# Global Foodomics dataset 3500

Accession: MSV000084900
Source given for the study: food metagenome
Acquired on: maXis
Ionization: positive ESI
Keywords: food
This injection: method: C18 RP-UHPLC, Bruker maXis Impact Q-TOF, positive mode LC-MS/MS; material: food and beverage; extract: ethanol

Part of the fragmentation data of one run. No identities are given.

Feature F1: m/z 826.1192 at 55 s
622.0287 -> 100, 188.0699 -> 28, 623.0328 -> 13, 205.0971 -> 11, 189.0736 -> 4

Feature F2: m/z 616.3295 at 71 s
540.0078 -> 100, 616.3326 -> 55, 393.9694 -> 37, 477.9889 -> 37, 558.0190 -> 31, 455.9794 -> 23, 475.9943 -> 23, 503.2444 -> 23, 211.1450 -> 22, 169.0977 -> 18
413.9786 -> 18, 415.9731 -> 17, 256.1333 -> 16, 504.2522 -> 13, 183.1499 -> 13, 309.9537 -> 13, 331.9466 -> 13, 189.0898 -> 13, 269.9320 -> 12, 141.1015 -> 11
125.9928 -> 11, 156.1375 -> 11, 248.1214 -> 10, 353.9487 -> 10, 267.9402 -> 10, 333.9525 -> 10, 238.1161 -> 9, 339.1678 -> 9, 432.2111 -> 9, 282.1821 -> 8
245.9324 -> 7, 299.1290 -> 7

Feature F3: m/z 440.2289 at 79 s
440.2301 -> 100, 303.1704 -> 96, 231.1486 -> 17, 183.1138 -> 13, 304.1743 -> 12, 121.0624 -> 10, 394.2143 -> 5, 320.1698 -> 5, 187.1069 -> 5, 127.0857 -> 5

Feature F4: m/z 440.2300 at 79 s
440.2298 -> 100, 303.1700 -> 80, 304.1734 -> 18, 183.1131 -> 15, 320.1733 -> 14, 231.1476 -> 13, 121.0632 -> 6, 394.2251 -> 6, 164.0810 -> 5, 110.0708 -> 5
140.0677 -> 5, 303.1251 -> 4, 395.2274 -> 4, 396.2350 -> 4, 305.1765 -> 4

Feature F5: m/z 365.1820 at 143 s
124.0863 -> 100, 136.0751 -> 81, 227.1121 -> 65, 356.1548 -> 27, 119.0487 -> 19, 91.0548 -> 18, 281.1239 -> 15, 235.1185 -> 14, 338.1476 -> 13, 183.1493 -> 11
263.1162 -> 11, 147.0421 -> 10, 137.0780 -> 9, 156.1393 -> 9, 253.1259 -> 8, 70.0669 -> 7, 125.0877 -> 6, 190.0982 -> 5, 86.0965 -> 5, 109.0753 -> 5
321.1190 -> 5, 264.0966 -> 4

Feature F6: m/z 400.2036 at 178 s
135.0673 -> 100, 206.1174 -> 81, 124.0862 -> 52, 227.1142 -> 45, 136.0708 -> 20, 183.1525 -> 14, 235.1204 -> 13, 129.1011 -> 10, 356.1578 -> 9, 253.1211 -> 9
281.1243 -> 8, 207.1207 -> 7, 171.0774 -> 7, 188.1070 -> 7, 156.0750 -> 7, 338.1414 -> 7, 134.0587 -> 6, 180.0777 -> 6, 209.0979 -> 6, 321.1199 -> 5
264.1084 -> 5, 70.0659 -> 5, 254.1320 -> 5, 219.0748 -> 5, 137.0760 -> 4, 195.1104 -> 4, 263.1147 -> 4

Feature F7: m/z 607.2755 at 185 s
229.1185 -> 100, 387.1863 -> 87, 256.0923 -> 67, 369.1784 -> 57, 86.0967 -> 53, 274.1029 -> 50, 472.2764 -> 48, 272.1606 -> 47, 359.1897 -> 44, 500.2773 -> 44
219.1348 -> 30, 143.1165 -> 30, 605.3162 -> 29, 171.1119 -> 26, 343.1599 -> 26, 330.1658 -> 25, 388.1914 -> 24, 201.1244 -> 23, 217.0814 -> 23, 199.0714 -> 22
377.2039 -> 21, 587.3030 -> 19, 258.1447 -> 17, 159.0764 -> 17, 312.1581 -> 16, 297.1776 -> 16, 454.2655 -> 15, 244.1666 -> 15, 474.2202 -> 14, 189.0679 -> 14
473.2742 -> 13, 341.1836 -> 13, 284.1591 -> 13, 399.2263 -> 10, 482.2578 -> 10, 230.1194 -> 10

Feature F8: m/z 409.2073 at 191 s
136.0746 -> 100, 209.1399 -> 15, 110.0698 -> 13, 129.1013 -> 12, 137.0770 -> 9, 157.0965 -> 9, 119.0485 -> 6, 193.0956 -> 5, 120.0787 -> 5, 185.0936 -> 5
84.0806 -> 5, 91.0536 -> 4, 86.0970 -> 4, 332.2037 -> 4, 142.1227 -> 4, 295.1573 -> 4, 164.1183 -> 4

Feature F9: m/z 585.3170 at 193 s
326.1664 -> 100, 213.0841 -> 87, 185.0894 -> 49, 147.0735 -> 44, 260.1568 -> 44, 86.0951 -> 30, 439.2502 -> 24, 327.1693 -> 18, 196.0576 -> 17, 585.3158 -> 15
298.1714 -> 12, 214.0871 -> 11, 308.1564 -> 10, 130.0476 -> 10, 183.1463 -> 9, 211.1405 -> 8, 261.1589 -> 7, 411.2567 -> 6, 171.0745 -> 6, 199.1764 -> 6
440.2512 -> 5, 186.0920 -> 5

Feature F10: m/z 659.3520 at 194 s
169.0943 -> 100, 337.1824 -> 82, 141.0998 -> 72, 576.3067 -> 35, 266.1460 -> 34, 505.2693 -> 33, 448.2408 -> 33, 240.1305 -> 30, 408.2180 -> 29, 364.1983 -> 26
630.3369 -> 18, 70.0647 -> 17, 448.7445 -> 15, 532.2853 -> 14, 309.1879 -> 14, 323.2031 -> 14, 338.1853 -> 14, 434.2335 -> 13, 577.3103 -> 13, 226.1514 -> 11
170.0975 -> 10, 421.2263 -> 10, 222.1201 -> 9, 452.2428 -> 9, 599.2941 -> 9, 364.6999 -> 9, 129.0997 -> 8, 533.2863 -> 8, 409.2226 -> 8, 532.7893 -> 8
506.2738 -> 8, 372.7013 -> 7, 380.2253 -> 7, 477.2787 -> 7, 387.1817 -> 7, 355.1900 -> 7

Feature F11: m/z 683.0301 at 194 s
337.1827 -> 100, 169.0945 -> 95, 141.0997 -> 53, 505.2695 -> 46, 240.1302 -> 45, 266.1460 -> 34, 673.3585 -> 30, 448.2425 -> 25, 338.1847 -> 19, 364.1976 -> 19
532.2856 -> 17, 309.1874 -> 17, 506.2732 -> 15, 448.7435 -> 14, 311.1670 -> 13, 408.2191 -> 13, 674.3591 -> 12, 323.2028 -> 11, 630.3392 -> 11, 532.7869 -> 11
635.6726 -> 10, 616.3290 -> 10, 434.2331 -> 10, 635.3400 -> 9, 579.6437 -> 9, 170.0969 -> 8, 283.1715 -> 8, 70.0651 -> 8, 477.2780 -> 8, 452.2453 -> 7
115.0847 -> 7, 143.0790 -> 7, 479.2529 -> 7, 533.2870 -> 7, 636.0090 -> 7, 241.1331 -> 6

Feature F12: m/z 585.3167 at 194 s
213.0832 -> 100, 326.1657 -> 68, 260.1566 -> 53, 185.0896 -> 51, 147.0741 -> 38, 86.0948 -> 35, 327.1685 -> 26, 439.2491 -> 24, 196.0576 -> 20, 298.1703 -> 15
211.1413 -> 15, 585.3148 -> 14, 308.1573 -> 14, 214.0883 -> 12, 130.0479 -> 11, 261.1597 -> 10, 199.1758 -> 9, 171.0740 -> 8, 183.1470 -> 7, 167.0782 -> 7
558.0007 -> 7, 148.0760 -> 6, 125.0694 -> 6, 411.2572 -> 5, 324.2240 -> 5, 299.1721 -> 4

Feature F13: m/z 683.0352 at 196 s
169.0957 -> 100, 337.1846 -> 94, 141.1004 -> 62, 240.1319 -> 43, 505.2725 -> 42, 266.1471 -> 39, 673.3618 -> 26, 448.2456 -> 22, 338.1876 -> 19, 364.2012 -> 19
309.1903 -> 17, 532.2897 -> 16, 70.0645 -> 15, 506.2772 -> 14, 408.2214 -> 14, 448.7469 -> 14, 311.1695 -> 13, 323.2059 -> 12, 434.2356 -> 11, 674.3644 -> 11
477.2798 -> 10, 170.0991 -> 10, 630.3411 -> 10, 576.3101 -> 9, 222.1215 -> 8, 532.7890 -> 7, 635.6774 -> 7, 226.1532 -> 7, 283.1738 -> 7, 635.3449 -> 7
143.0794 -> 7, 616.3334 -> 7, 452.2496 -> 6, 479.2576 -> 6, 579.6476 -> 6, 115.0850 -> 6

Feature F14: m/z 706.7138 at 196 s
169.0951 -> 100, 337.1849 -> 95, 141.1003 -> 56, 505.2748 -> 45, 240.1317 -> 37, 143.0797 -> 36, 448.2453 -> 31, 673.3621 -> 27, 266.1480 -> 26, 338.1866 -> 20
311.1686 -> 19, 214.1170 -> 19, 364.1992 -> 17, 309.1886 -> 17, 532.2908 -> 17, 408.2206 -> 15, 448.7469 -> 15, 382.2070 -> 15, 70.0640 -> 14, 635.6771 -> 14
506.2778 -> 12, 630.3403 -> 12, 115.0847 -> 12, 323.2069 -> 12, 674.3632 -> 12, 532.7900 -> 11, 550.2948 -> 11, 170.0987 -> 10, 579.6431 -> 10, 700.3804 -> 9
576.3093 -> 9, 434.2354 -> 9, 477.2793 -> 8, 268.1267 -> 8, 616.3394 -> 8, 579.3168 -> 8

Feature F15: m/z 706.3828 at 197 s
169.0962 -> 100, 337.1855 -> 82, 141.1008 -> 50, 240.1326 -> 38, 505.2728 -> 36, 266.1478 -> 32, 673.3608 -> 23, 143.0799 -> 23, 311.1682 -> 19, 338.1901 -> 17
483.2655 -> 15, 408.2211 -> 15, 170.0983 -> 14, 399.2207 -> 12, 700.3832 -> 12, 309.1871 -> 12, 70.0659 -> 11, 674.3651 -> 11, 477.2792 -> 10, 506.2780 -> 10
576.3132 -> 10, 364.2022 -> 10, 399.7242 -> 9, 659.0278 -> 9, 434.2353 -> 8, 567.3071 -> 8, 323.2060 -> 8, 483.7692 -> 8, 283.1755 -> 8, 115.0863 -> 8
142.1049 -> 8, 448.2431 -> 8, 222.1232 -> 8, 651.3516 -> 8, 602.9977 -> 7, 630.3429 -> 7

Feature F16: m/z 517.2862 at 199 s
156.1373 -> 100, 299.1596 -> 15, 157.1417 -> 11, 271.1643 -> 6

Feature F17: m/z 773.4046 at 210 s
432.2084 -> 100, 256.1288 -> 21, 433.2116 -> 20, 169.0963 -> 19, 229.1175 -> 16, 201.1232 -> 14, 141.1011 -> 10, 414.2004 -> 9, 339.1679 -> 8, 264.1199 -> 8
357.1773 -> 7, 342.2006 -> 7, 189.0861 -> 7, 545.2937 -> 7, 773.4081 -> 6, 396.1888 -> 5

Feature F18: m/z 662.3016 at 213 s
288.1196 -> 100, 213.0864 -> 27, 129.1016 -> 20, 289.1213 -> 16, 136.0762 -> 12, 212.1014 -> 10, 393.1755 -> 9, 380.1425 -> 9, 201.1204 -> 8, 84.0796 -> 8
147.0788 -> 8, 185.0909 -> 8, 270.1420 -> 8, 70.0640 -> 7, 376.1544 -> 7, 632.3243 -> 7, 660.3257 -> 7, 586.2941 -> 6, 86.0952 -> 6, 175.0670 -> 6
270.1075 -> 5, 141.1029 -> 5, 417.1919 -> 5, 169.0972 -> 5, 603.3160 -> 5, 229.1168 -> 5, 215.1396 -> 5, 330.1507 -> 5, 621.3237 -> 4, 271.1478 -> 4
319.1396 -> 4, 479.2581 -> 4, 344.1945 -> 4, 637.2888 -> 4, 102.0552 -> 4

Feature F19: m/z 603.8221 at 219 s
337.1505 -> 100, 230.0769 -> 97, 143.1163 -> 88, 346.1558 -> 76, 493.2025 -> 73, 518.7695 -> 57, 343.1612 -> 55, 242.1497 -> 53, 86.0962 -> 51, 171.1118 -> 50
402.6988 -> 50, 393.6914 -> 46, 465.2089 -> 44, 110.0712 -> 44, 202.0827 -> 43, 356.1428 -> 38, 337.6506 -> 36, 519.2699 -> 33, 199.1068 -> 31, 494.2101 -> 29
323.1524 -> 27, 181.0956 -> 24, 233.1508 -> 23, 346.6569 -> 23, 424.1437 -> 22, 312.1911 -> 22, 403.2002 -> 22, 120.0663 -> 21, 257.1144 -> 21, 459.2398 -> 21
183.1494 -> 20, 72.0815 -> 20, 142.0855 -> 20, 227.1016 -> 20, 445.2453 -> 18, 388.6996 -> 17

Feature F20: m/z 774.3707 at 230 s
344.1454 -> 100, 475.1856 -> 46, 187.1074 -> 45, 345.1461 -> 21, 588.2700 -> 21, 447.1918 -> 20, 543.2777 -> 18, 399.1876 -> 18, 771.4306 -> 15, 444.2097 -> 13
560.2769 -> 11, 362.1039 -> 11, 589.2748 -> 9, 86.0970 -> 9, 476.1833 -> 9, 426.1977 -> 8, 230.1159 -> 8, 772.4355 -> 8, 642.3429 -> 8, 457.2266 -> 7
136.0753 -> 7, 544.2811 -> 7, 229.1225 -> 6, 247.0756 -> 6, 515.2899 -> 6, 561.2738 -> 6, 477.1821 -> 6, 300.1928 -> 5, 346.1506 -> 5, 360.1615 -> 5
445.2085 -> 5, 448.1981 -> 5, 400.1941 -> 5, 315.1688 -> 5, 70.0653 -> 5, 104.0511 -> 5

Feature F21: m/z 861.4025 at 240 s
431.1765 -> 100, 562.2184 -> 98, 675.3044 -> 72, 544.2058 -> 67, 486.2198 -> 60, 676.3069 -> 48, 657.2930 -> 44, 187.1070 -> 41, 563.2183 -> 37, 362.1018 -> 35
201.1237 -> 34, 173.1267 -> 32, 534.2234 -> 28, 413.1662 -> 27, 432.1775 -> 26, 647.3076 -> 22, 316.1507 -> 21, 344.1443 -> 20, 449.1351 -> 17, 658.2914 -> 17
431.1267 -> 16, 545.2074 -> 15, 535.2238 -> 15, 487.2205 -> 15, 564.2192 -> 14, 544.2666 -> 13, 475.1882 -> 13, 476.1902 -> 12, 677.3044 -> 12, 239.1396 -> 12
499.2432 -> 12, 360.1607 -> 12, 363.1057 -> 12, 648.3074 -> 10, 247.0749 -> 9, 546.2097 -> 9

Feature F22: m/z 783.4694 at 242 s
300.1906 -> 100, 129.1016 -> 90, 183.1479 -> 50, 692.3941 -> 37, 520.2766 -> 33, 211.1443 -> 32, 393.2165 -> 32, 783.4701 -> 25, 301.1938 -> 21, 355.2704 -> 20
242.1830 -> 14, 199.1795 -> 13, 693.4054 -> 13, 521.2798 -> 13, 597.3318 -> 13, 203.1409 -> 12, 296.1612 -> 11, 227.1733 -> 11, 423.2260 -> 10, 391.2357 -> 10
126.0537 -> 8, 597.8308 -> 8, 596.3478 -> 8, 86.0973 -> 8, 375.2018 -> 8, 349.1875 -> 7, 452.3251 -> 7, 774.4761 -> 7, 184.1527 -> 6, 595.3444 -> 6
649.3593 -> 6, 739.4504 -> 6, 617.3315 -> 6, 694.4082 -> 6, 367.2348 -> 6, 774.9633 -> 6

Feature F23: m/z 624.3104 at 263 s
622.0287 -> 100, 540.0057 -> 11, 477.9889 -> 4

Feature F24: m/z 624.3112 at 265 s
622.0289 -> 100, 540.0062 -> 11, 477.9891 -> 5, 558.0162 -> 4

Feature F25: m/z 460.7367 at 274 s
380.1713 -> 100, 120.0798 -> 64, 235.1183 -> 62, 398.1816 -> 45, 261.1231 -> 27, 381.1747 -> 27, 110.0710 -> 25, 233.1262 -> 21, 166.0849 -> 19, 399.1845 -> 14
217.1342 -> 11, 70.0658 -> 10, 352.1793 -> 10, 236.1216 -> 8, 382.1796 -> 8, 217.1080 -> 7, 136.0742 -> 6, 121.0839 -> 6, 274.1284 -> 6, 234.1331 -> 5
374.2049 -> 5, 245.1281 -> 4

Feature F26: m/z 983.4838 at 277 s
983.4830 -> 100, 705.3210 -> 22, 416.2274 -> 14, 677.3231 -> 13, 852.3869 -> 7, 706.3238 -> 7, 110.0701 -> 7, 678.3210 -> 6, 531.2531 -> 6, 853.4040 -> 5
965.4626 -> 5, 310.2113 -> 3, 338.2130 -> 3, 253.0927 -> 3, 824.3987 -> 3, 453.2339 -> 3, 417.2332 -> 3, 340.1248 -> 3, 515.1895 -> 3

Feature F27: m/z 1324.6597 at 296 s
713.3610 -> 100, 325.1881 -> 45, 714.3643 -> 33, 909.4817 -> 31, 416.1823 -> 27, 521.3094 -> 27, 517.2421 -> 20, 389.1800 -> 16, 612.3042 -> 15, 910.4883 -> 15
303.1016 -> 14, 715.3666 -> 13, 513.2388 -> 11, 393.2517 -> 11, 326.1888 -> 8, 499.2276 -> 8, 613.3093 -> 8, 417.1897 -> 7, 936.4843 -> 7, 388.1945 -> 7
911.4878 -> 6, 522.3026 -> 6, 197.1301 -> 6, 696.3381 -> 6, 493.3118 -> 5, 518.2386 -> 5, 292.1312 -> 5, 937.4910 -> 4, 809.4222 -> 4, 390.1928 -> 4
304.1065 -> 4

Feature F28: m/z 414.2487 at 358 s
219.1737 -> 100, 203.1424 -> 22, 196.0816 -> 17, 220.1756 -> 16, 169.0723 -> 13, 221.1695 -> 5

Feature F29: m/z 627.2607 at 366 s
624.0312 -> 100, 625.0317 -> 18, 567.2428 -> 15, 542.0079 -> 14, 627.2596 -> 11, 185.1338 -> 8, 623.0317 -> 7, 507.2256 -> 6, 477.9939 -> 5

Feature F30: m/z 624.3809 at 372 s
622.0288 -> 100, 540.0059 -> 11, 477.9893 -> 4

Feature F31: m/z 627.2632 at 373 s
624.0365 -> 100, 625.0324 -> 22, 542.0059 -> 10, 560.0276 -> 5, 623.0283 -> 5

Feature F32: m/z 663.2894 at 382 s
337.2733 -> 100, 338.2785 -> 37, 155.0120 -> 22, 229.0467 -> 7, 234.9742 -> 6, 291.0016 -> 5, 211.0375 -> 5, 173.0238 -> 5, 263.2374 -> 4

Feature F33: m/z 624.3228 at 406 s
622.0289 -> 100, 363.2889 -> 17, 540.0056 -> 11, 364.2936 -> 5

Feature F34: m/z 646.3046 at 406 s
283.0184 -> 100, 465.2361 -> 57, 646.3057 -> 42, 363.2902 -> 41, 265.0063 -> 40, 483.2511 -> 33, 176.9908 -> 15, 203.0530 -> 14, 466.2379 -> 14, 195.0003 -> 11
364.2920 -> 10, 284.0203 -> 9, 357.0594 -> 9, 403.2698 -> 8, 627.2956 -> 7, 484.2502 -> 7, 643.2847 -> 6, 497.1847 -> 5, 286.9946 -> 4, 644.0090 -> 4

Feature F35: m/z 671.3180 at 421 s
671.3185 -> 100, 283.0186 -> 58, 491.2525 -> 26, 265.0106 -> 20, 389.3080 -> 19, 509.2598 -> 16, 176.9915 -> 9, 510.2652 -> 9, 492.2655 -> 7, 104.1050 -> 7
335.1364 -> 6, 390.3050 -> 6, 184.0725 -> 6, 429.3045 -> 6, 195.0038 -> 6, 284.0199 -> 5, 653.2990 -> 5

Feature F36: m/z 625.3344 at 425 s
622.0284 -> 100, 623.0314 -> 26, 540.0050 -> 13, 477.9888 -> 5, 558.0153 -> 4

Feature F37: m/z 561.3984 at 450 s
561.3989 -> 100, 184.0742 -> 14, 499.2748 -> 5

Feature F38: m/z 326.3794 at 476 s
326.3792 -> 100, 186.2231 -> 22, 187.2267 -> 2

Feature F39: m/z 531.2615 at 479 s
531.2610 -> 100, 375.1758 -> 8, 472.2915 -> 5, 471.2776 -> 5

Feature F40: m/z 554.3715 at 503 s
554.3719 -> 100, 340.3231 -> 7, 299.1977 -> 7, 283.2628 -> 6, 123.1200 -> 2
